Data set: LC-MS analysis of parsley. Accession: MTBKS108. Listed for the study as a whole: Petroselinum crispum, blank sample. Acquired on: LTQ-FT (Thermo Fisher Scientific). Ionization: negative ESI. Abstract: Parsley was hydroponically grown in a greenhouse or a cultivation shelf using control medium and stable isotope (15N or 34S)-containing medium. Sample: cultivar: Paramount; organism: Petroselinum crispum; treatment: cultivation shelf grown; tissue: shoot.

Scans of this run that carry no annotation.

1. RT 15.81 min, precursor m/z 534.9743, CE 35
191.029 : 5
192.206 : 13
305.059 : 6
323.109 : 17
358.944 : 11
385.308 : 6
401.025 : 100
429.310 : 4
436.962 : 13
491.299 : 6

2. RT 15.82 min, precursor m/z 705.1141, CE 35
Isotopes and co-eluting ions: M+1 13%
258.835 : 18
302.934 : 51
345.179 : 23
363.042 : 72
439.214 : 13
512.995 : 100
570.833 : 56
580.471 : 28
686.543 : 67
687.460 : 36

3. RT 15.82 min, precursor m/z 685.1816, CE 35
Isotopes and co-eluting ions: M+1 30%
303.105 : 4
321.145 : 6
343.065 : 34
345.058 : 6
363.012 : 4
521.260 : 21
539.265 : 8
581.278 : 17
625.190 : 18
667.167 : 100

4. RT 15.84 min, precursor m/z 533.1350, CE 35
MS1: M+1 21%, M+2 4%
191.045 : 100
243.169 : 4
325.037 : 11
356.910 : 9
398.293 : 6
416.980 : 5
489.047 : 10
490.877 : 4
515.318 : 10

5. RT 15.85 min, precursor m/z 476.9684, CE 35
305.058 : 100
343.038 : 34
459.074 : 4

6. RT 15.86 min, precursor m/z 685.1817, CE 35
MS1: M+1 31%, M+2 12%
303.101 : 9
321.093 : 11
343.023 : 43
345.048 : 5
363.115 : 4
521.275 : 20
539.040 : 11
581.158 : 20
625.203 : 17
667.180 : 100

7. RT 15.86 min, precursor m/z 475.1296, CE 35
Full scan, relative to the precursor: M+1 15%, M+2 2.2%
305.052 : 100
342.937 : 41

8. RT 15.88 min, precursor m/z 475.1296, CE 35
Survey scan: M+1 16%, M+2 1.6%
132.840 : 100
251.090 : 16
300.984 : 12
303.252 : 22
341.189 : 42
359.061 : 17
371.307 : 16
413.118 : 38
430.669 : 15
456.972 : 69

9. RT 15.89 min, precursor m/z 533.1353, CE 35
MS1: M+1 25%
189.074 : 3
191.121 : 100
417.034 : 10
445.079 : 9
452.965 : 8
462.794 : 11
515.164 : 21

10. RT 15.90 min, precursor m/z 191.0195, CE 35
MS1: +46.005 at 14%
110.900 : 100
172.983 : 27

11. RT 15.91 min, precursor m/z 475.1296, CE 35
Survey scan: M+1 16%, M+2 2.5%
132.836 : 100
341.403 : 13
359.129 : 21
371.231 : 20
385.147 : 39
402.988 : 11
412.934 : 30
429.143 : 12
455.037 : 9
456.955 : 50

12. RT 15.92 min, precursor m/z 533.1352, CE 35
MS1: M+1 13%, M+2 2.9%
191.068 : 100
307.093 : 5
321.164 : 22
341.171 : 4
343.323 : 7
399.200 : 8
443.182 : 13
445.266 : 6
473.085 : 9
488.761 : 7

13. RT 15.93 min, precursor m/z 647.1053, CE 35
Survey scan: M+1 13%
265.175 : 31
304.999 : 13
379.170 : 11
415.206 : 38
513.139 : 30
585.666 : 8
586.371 : 12
587.340 : 56
605.253 : 100
615.300 : 21

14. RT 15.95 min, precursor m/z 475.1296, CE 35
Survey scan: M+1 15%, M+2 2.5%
132.921 : 52
299.145 : 17
341.222 : 23
370.662 : 12
371.334 : 24
385.412 : 32
431.236 : 20
439.019 : 11
454.996 : 20
456.991 : 100

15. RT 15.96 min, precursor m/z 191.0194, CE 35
110.933 : 100
126.953 : 3
173.033 : 27

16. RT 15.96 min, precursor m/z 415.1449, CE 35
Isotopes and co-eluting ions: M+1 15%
369.182 : 100

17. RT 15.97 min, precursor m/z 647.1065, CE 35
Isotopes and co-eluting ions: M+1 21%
265.218 : 21
283.202 : 10
304.997 : 15
397.353 : 16
415.287 : 20
513.018 : 16
586.329 : 15
587.286 : 68
605.162 : 100
615.325 : 67

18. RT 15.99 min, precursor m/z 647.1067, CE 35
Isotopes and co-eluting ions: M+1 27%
265.133 : 26
283.269 : 13
305.087 : 23
397.278 : 25
415.393 : 22
512.937 : 23
586.049 : 12
587.276 : 79
605.351 : 100
615.300 : 57

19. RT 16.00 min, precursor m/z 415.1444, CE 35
369.267 : 100
397.056 : 8

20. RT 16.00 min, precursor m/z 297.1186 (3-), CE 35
181.185 : 4
251.117 : 100
253.021 : 4

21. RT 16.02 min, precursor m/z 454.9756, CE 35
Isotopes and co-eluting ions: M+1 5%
321.052 : 100
383.156 : 7

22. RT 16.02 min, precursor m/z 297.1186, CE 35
251.162 : 100
253.198 : 6

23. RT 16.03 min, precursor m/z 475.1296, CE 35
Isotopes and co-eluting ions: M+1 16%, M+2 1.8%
305.015 : 100
342.955 : 42

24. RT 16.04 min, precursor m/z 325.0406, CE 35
132.969 : 80
142.939 : 6
163.091 : 7
181.048 : 100
223.033 : 16
237.908 : 6
265.001 : 30
279.092 : 6
281.238 : 10
307.172 : 8

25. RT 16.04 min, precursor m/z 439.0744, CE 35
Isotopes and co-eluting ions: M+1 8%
244.912 : 3
258.772 : 4
305.008 : 100
335.062 : 8
421.168 : 3

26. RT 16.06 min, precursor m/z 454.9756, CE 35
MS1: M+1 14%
321.049 : 100
383.205 : 4

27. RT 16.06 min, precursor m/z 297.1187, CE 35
88.868 : 4
251.128 : 100
279.333 : 3

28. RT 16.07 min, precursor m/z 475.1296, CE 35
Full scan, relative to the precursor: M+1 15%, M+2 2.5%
305.047 : 100
343.003 : 37

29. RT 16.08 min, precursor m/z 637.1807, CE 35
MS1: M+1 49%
295.039 : 17
460.114 : 15
461.107 : 26
470.738 : 12
474.773 : 18
477.022 : 9
502.895 : 100
549.134 : 28
618.578 : 34

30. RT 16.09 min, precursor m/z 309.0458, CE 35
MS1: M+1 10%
114.916 : 4
132.998 : 100
174.965 : 17
291.123 : 7

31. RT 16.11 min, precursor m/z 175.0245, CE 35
70.929 : 10
84.894 : 5
100.963 : 4
113.012 : 7
114.983 : 100
130.998 : 3

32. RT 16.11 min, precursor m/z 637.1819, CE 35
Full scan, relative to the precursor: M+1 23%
295.193 : 29
299.240 : 23
361.989 : 15
444.836 : 53
461.176 : 21
463.264 : 16
464.930 : 58
471.284 : 32
502.977 : 100
578.689 : 20

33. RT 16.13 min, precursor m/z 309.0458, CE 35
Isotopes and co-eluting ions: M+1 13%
115.008 : 5
133.036 : 100
174.908 : 14
290.981 : 10

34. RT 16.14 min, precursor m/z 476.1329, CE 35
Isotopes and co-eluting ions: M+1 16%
134.158 : 34
300.274 : 36
325.228 : 36
329.062 : 60
341.129 : 38
342.030 : 100
388.215 : 75
389.337 : 89
410.709 : 86
457.130 : 43

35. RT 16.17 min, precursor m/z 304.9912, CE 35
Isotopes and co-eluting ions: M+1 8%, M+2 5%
114.952 : 9
132.917 : 100

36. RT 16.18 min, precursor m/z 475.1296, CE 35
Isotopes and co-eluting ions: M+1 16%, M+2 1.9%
145.939 : 9
191.099 : 14
279.869 : 6
298.118 : 14
302.245 : 11
307.969 : 8
342.192 : 14
359.982 : 8
389.223 : 100
457.251 : 11

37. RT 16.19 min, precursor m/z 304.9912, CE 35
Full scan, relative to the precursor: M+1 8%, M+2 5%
114.973 : 6
115.995 : 5
132.962 : 100
133.943 : 91
160.089 : 7
177.060 : 4
179.160 : 4
254.067 : 47
272.087 : 53
288.170 : 35

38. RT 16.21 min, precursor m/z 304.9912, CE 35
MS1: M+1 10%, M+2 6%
114.989 : 8
132.900 : 100

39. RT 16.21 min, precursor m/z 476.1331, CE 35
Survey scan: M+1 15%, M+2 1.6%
203.999 : 41
300.042 : 51
306.300 : 26
329.816 : 22
357.983 : 100
371.397 : 27
389.186 : 66
415.832 : 40
447.716 : 23
458.322 : 28

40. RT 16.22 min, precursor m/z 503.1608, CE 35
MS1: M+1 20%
178.918 : 49
261.328 : 31
288.857 : 31
327.173 : 98
331.179 : 45
347.868 : 27
369.114 : 100
456.817 : 86
484.363 : 45
485.083 : 80

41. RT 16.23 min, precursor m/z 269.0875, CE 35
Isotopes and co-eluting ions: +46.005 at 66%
114.980 : 3
133.003 : 85
149.099 : 3
181.151 : 3
223.045 : 100
225.176 : 8
251.129 : 3

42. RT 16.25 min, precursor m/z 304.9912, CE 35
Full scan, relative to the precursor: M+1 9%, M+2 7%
114.995 : 8
133.016 : 100

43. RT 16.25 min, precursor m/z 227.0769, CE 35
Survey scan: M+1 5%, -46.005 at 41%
181.020 : 100

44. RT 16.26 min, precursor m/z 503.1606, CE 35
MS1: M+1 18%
160.049 : 7
326.940 : 100
331.221 : 28
335.150 : 17
342.316 : 8
368.225 : 11
369.059 : 87
382.388 : 11
398.697 : 16
457.326 : 10

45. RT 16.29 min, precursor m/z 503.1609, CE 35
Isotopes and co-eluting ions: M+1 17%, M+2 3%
288.914 : 8
310.994 : 7
314.015 : 15
327.006 : 100
331.103 : 29
369.084 : 78
381.938 : 10
443.108 : 17
456.908 : 18
485.113 : 9

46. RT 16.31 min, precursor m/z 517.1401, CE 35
174.988 : 92
333.062 : 15
337.200 : 33
343.348 : 32
381.032 : 21
383.082 : 100
401.166 : 26
457.169 : 38
499.318 : 21

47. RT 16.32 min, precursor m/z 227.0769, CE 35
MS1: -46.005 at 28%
181.017 : 100

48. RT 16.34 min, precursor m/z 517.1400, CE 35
175.059 : 75
191.066 : 23
294.983 : 41
307.036 : 100
381.983 : 47
383.130 : 73
452.922 : 41
471.398 : 54
473.230 : 50
499.115 : 44

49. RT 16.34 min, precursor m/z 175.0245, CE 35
70.972 : 7
112.926 : 9
114.989 : 100
130.936 : 4

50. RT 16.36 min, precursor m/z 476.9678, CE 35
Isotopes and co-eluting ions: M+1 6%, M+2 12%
305.006 : 100
342.164 : 3
343.068 : 39

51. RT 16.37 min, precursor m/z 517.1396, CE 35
337.096 : 10
344.815 : 37
380.909 : 12
383.038 : 100
430.313 : 27
457.132 : 29
472.679 : 3

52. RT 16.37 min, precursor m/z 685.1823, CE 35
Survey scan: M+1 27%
303.181 : 5
343.065 : 32
345.054 : 7
363.163 : 6
521.198 : 25
539.197 : 6
581.283 : 15
625.236 : 13
667.198 : 100

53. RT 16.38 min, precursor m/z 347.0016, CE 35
114.932 : 5
132.923 : 13
175.030 : 100
191.048 : 17

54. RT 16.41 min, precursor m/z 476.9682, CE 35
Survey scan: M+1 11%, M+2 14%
305.034 : 100
343.026 : 52

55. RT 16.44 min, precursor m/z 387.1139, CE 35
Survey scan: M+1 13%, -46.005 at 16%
341.224 : 100

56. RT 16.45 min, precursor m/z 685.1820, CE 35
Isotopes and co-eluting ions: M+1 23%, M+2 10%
303.174 : 3
321.080 : 6
343.055 : 38
345.154 : 8
363.019 : 5
521.284 : 15
539.059 : 8
581.293 : 11
625.276 : 10
667.304 : 100

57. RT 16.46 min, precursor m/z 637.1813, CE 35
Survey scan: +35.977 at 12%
295.131 : 100
327.049 : 17
410.892 : 32
475.268 : 14
503.063 : 66
521.261 : 12
539.006 : 34
619.441 : 23

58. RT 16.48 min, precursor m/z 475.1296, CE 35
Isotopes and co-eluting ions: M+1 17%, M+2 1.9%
132.945 : 100
298.819 : 8
329.283 : 9
338.740 : 10
355.137 : 14
370.912 : 21
385.299 : 9
412.718 : 9
430.916 : 9
455.150 : 9

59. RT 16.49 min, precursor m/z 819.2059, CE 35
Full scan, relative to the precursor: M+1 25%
647.345 : 100

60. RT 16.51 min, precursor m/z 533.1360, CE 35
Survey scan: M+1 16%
191.163 : 29
311.803 : 7
321.164 : 13
343.125 : 97
356.781 : 100
359.154 : 11
405.188 : 19
416.802 : 11
488.553 : 43
515.235 : 55

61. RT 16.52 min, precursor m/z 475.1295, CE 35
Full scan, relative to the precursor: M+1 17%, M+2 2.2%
132.887 : 81
258.945 : 34
298.917 : 31
303.039 : 33
341.109 : 49
395.159 : 51
415.098 : 35
439.149 : 27
456.800 : 100
459.495 : 20

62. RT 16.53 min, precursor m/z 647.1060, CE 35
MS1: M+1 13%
245.012 : 15
265.222 : 15
305.042 : 10
397.257 : 16
415.285 : 48
513.123 : 11
573.181 : 12
587.325 : 57
605.366 : 100
615.255 : 64

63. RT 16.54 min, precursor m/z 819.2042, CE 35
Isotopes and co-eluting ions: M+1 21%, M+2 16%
343.219 : 3
647.408 : 100
684.869 : 3
717.398 : 7
745.154 : 3

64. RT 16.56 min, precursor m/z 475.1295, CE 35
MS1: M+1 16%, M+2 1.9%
132.893 : 100
281.004 : 10
299.170 : 10
303.195 : 15
329.335 : 26
340.993 : 12
371.122 : 15
409.703 : 15
456.898 : 16
459.426 : 11

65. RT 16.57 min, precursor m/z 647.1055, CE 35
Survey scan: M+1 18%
265.160 : 18
283.059 : 18
304.974 : 11
397.161 : 13
415.196 : 19
512.933 : 15
529.186 : 11
587.193 : 77
605.271 : 100
615.333 : 70

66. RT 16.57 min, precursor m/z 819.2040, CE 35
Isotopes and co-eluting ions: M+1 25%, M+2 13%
431.367 : 3
647.242 : 100
715.032 : 3

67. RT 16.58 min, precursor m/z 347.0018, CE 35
132.930 : 16
175.035 : 100
190.982 : 10

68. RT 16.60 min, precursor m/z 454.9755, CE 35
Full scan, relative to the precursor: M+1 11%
321.023 : 100

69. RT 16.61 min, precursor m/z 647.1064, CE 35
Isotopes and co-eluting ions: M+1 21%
265.175 : 18
305.071 : 12
397.047 : 12
415.253 : 18
555.418 : 8
586.195 : 10
587.379 : 62
605.340 : 100
615.343 : 38
629.198 : 14

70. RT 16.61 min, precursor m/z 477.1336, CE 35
304.967 : 100
342.963 : 39

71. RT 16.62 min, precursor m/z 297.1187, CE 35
88.998 : 3
237.035 : 4
251.112 : 100

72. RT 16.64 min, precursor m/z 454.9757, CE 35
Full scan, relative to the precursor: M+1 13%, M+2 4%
321.076 : 100

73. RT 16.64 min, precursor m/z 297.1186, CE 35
251.163 : 100

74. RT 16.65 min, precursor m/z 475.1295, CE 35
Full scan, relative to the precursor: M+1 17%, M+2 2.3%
305.056 : 100
342.987 : 44

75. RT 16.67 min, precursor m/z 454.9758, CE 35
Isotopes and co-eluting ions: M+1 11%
321.054 : 100
383.166 : 4

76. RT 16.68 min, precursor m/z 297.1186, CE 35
251.175 : 100

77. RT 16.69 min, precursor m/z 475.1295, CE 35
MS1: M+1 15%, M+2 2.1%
305.068 : 100
342.987 : 38

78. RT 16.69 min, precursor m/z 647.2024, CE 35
265.084 : 26
305.068 : 22
397.152 : 14
415.293 : 30
529.295 : 13
555.300 : 16
573.369 : 14
587.371 : 75
605.322 : 100
615.364 : 53

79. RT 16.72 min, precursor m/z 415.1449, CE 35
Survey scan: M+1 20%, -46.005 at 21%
369.220 : 100

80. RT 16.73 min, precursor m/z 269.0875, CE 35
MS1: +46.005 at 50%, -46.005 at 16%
133.018 : 52
179.053 : 3
223.103 : 100
225.054 : 4

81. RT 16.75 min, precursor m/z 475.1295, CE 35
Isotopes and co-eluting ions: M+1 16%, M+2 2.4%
134.179 : 17
191.148 : 6
325.355 : 8
342.102 : 100
343.076 : 22
387.224 : 11
389.289 : 28
430.019 : 8
457.802 : 37
458.403 : 24

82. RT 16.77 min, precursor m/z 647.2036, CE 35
265.144 : 25
305.129 : 24
379.220 : 10
397.236 : 19
415.165 : 50
471.013 : 13
513.117 : 10
587.368 : 100
605.414 : 98
615.202 : 35

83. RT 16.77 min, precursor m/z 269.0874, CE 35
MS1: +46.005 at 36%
132.945 : 89
148.963 : 5
179.091 : 3
180.966 : 5
183.177 : 4
223.029 : 100
225.106 : 11

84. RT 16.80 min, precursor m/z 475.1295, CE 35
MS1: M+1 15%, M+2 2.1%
136.992 : 14
273.054 : 21
304.072 : 18
342.078 : 40
378.134 : 49
389.137 : 85
402.085 : 28
430.515 : 12
458.286 : 100
458.921 : 14

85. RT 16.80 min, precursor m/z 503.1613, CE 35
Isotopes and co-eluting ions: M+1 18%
191.133 : 5
253.142 : 17
289.194 : 13
321.005 : 11
323.126 : 4
327.036 : 100
367.094 : 13
368.842 : 67
414.929 : 15
456.846 : 14

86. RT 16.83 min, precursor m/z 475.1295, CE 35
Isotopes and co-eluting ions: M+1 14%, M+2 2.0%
190.961 : 33
347.281 : 32
355.303 : 31
372.033 : 61
389.297 : 88
415.916 : 39
429.070 : 49
430.016 : 100
431.303 : 31
458.214 : 94

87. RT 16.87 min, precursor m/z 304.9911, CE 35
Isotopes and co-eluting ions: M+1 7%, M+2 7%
114.992 : 8
133.007 : 100

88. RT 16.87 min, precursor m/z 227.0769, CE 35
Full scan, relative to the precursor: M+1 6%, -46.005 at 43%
181.025 : 100

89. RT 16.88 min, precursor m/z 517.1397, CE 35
257.003 : 12
276.768 : 9
327.384 : 5
355.177 : 9
382.973 : 100
429.196 : 14
498.467 : 21

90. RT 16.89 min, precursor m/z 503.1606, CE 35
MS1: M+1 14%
160.935 : 7
327.051 : 100
329.071 : 9
331.243 : 8
341.325 : 5
367.079 : 9
369.085 : 59
413.493 : 7
431.389 : 5
437.262 : 8

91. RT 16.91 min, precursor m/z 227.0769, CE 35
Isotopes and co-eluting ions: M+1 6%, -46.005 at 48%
181.093 : 100

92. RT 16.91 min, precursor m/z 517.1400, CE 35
174.931 : 12
344.869 : 100
383.297 : 79
399.314 : 22

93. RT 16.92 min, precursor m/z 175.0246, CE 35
70.983 : 7
84.983 : 5
100.977 : 3
112.953 : 7
114.978 : 100
130.958 : 3

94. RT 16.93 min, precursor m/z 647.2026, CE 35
265.126 : 21
283.218 : 21
305.054 : 22
379.376 : 13
397.100 : 14
415.181 : 21
511.156 : 8
587.293 : 60
605.376 : 100
615.369 : 63

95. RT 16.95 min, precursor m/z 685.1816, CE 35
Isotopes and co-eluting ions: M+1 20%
303.107 : 10
321.125 : 7
342.950 : 19
345.211 : 7
363.243 : 4
521.274 : 25
538.950 : 8
581.288 : 19
625.218 : 13
667.281 : 100

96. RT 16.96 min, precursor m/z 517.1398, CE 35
174.850 : 60
225.180 : 19
327.337 : 18
337.366 : 74
341.027 : 37
361.036 : 44
382.821 : 54
400.917 : 100
425.328 : 57
473.316 : 29

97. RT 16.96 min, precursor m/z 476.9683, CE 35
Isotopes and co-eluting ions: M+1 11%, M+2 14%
305.013 : 100
343.018 : 37

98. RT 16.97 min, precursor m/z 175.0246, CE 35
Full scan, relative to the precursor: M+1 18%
70.918 : 8
85.000 : 4
112.983 : 8
114.989 : 100
130.890 : 4

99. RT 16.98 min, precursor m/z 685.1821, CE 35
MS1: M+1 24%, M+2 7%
303.142 : 5
321.002 : 7
343.081 : 15
345.186 : 5
363.110 : 5
521.305 : 15
539.197 : 5
581.223 : 14
625.289 : 15
667.255 : 100

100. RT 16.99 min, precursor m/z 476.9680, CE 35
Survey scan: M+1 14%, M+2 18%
305.058 : 100
343.023 : 35

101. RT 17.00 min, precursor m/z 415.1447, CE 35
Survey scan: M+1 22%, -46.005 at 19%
369.206 : 100

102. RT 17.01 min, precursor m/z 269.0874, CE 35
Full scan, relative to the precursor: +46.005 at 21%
88.995 : 3
132.968 : 48
179.057 : 5
223.088 : 100
224.977 : 5

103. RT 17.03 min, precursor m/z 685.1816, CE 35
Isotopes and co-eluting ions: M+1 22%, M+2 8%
303.023 : 7
321.149 : 6
343.008 : 26
345.017 : 9
363.119 : 4
521.206 : 23
539.168 : 7
581.149 : 10
625.274 : 17
667.253 : 100

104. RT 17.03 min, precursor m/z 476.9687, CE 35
305.004 : 100
343.025 : 33

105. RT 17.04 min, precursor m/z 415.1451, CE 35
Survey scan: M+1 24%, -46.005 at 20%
369.254 : 100

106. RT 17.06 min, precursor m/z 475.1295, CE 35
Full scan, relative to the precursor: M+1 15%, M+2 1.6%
133.084 : 100
243.217 : 26
254.871 : 19
303.006 : 24
341.193 : 20
373.159 : 25
429.006 : 26
431.122 : 47
431.849 : 32
457.108 : 19

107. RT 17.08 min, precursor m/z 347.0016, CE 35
114.977 : 4
133.026 : 10
175.029 : 100
191.024 : 6

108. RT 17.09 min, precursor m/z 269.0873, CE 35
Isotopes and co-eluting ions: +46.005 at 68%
89.000 : 5
132.987 : 45
179.085 : 6
223.029 : 100
225.081 : 5

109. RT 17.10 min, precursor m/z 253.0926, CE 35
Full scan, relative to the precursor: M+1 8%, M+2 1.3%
132.873 : 4
180.062 : 4
207.095 : 100
209.010 : 7
235.049 : 15

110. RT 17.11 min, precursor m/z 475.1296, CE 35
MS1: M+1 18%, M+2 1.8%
132.991 : 23
190.964 : 22
269.208 : 46
298.951 : 26
341.090 : 100
347.010 : 62
385.170 : 56
386.879 : 21
429.208 : 55
456.866 : 42

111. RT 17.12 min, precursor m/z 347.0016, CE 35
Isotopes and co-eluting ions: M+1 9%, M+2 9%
114.962 : 4
132.906 : 11
175.011 : 100
191.018 : 5

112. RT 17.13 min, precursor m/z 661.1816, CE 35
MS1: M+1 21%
321.171 : 5
471.276 : 63
513.327 : 11
526.995 : 6
567.325 : 16
585.355 : 40
601.295 : 11
619.288 : 13
629.273 : 100
643.233 : 31

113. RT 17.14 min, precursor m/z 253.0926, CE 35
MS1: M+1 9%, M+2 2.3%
74.989 : 3
132.969 : 7
155.072 : 3
207.052 : 100

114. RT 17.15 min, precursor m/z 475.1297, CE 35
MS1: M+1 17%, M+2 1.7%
132.910 : 76
199.104 : 20
303.111 : 100
333.044 : 62
341.256 : 88
342.112 : 35
356.154 : 26
358.914 : 20
370.942 : 39
385.276 : 91

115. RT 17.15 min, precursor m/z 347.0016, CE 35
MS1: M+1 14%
114.982 : 5
132.938 : 11
174.982 : 100
191.054 : 5

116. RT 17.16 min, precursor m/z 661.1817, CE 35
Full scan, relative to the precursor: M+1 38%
453.221 : 13
471.269 : 90
495.279 : 7
513.438 : 9
567.274 : 11
585.297 : 42
601.160 : 9
619.291 : 10
629.240 : 100
643.315 : 34

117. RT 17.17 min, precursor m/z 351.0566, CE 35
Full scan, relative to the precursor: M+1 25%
133.115 : 4
174.919 : 100
209.138 : 4
305.068 : 16
307.063 : 5
333.105 : 3

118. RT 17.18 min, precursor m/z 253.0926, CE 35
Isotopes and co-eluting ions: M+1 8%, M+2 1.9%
133.002 : 4
167.006 : 10
173.827 : 4
207.100 : 100
209.108 : 6
237.250 : 6
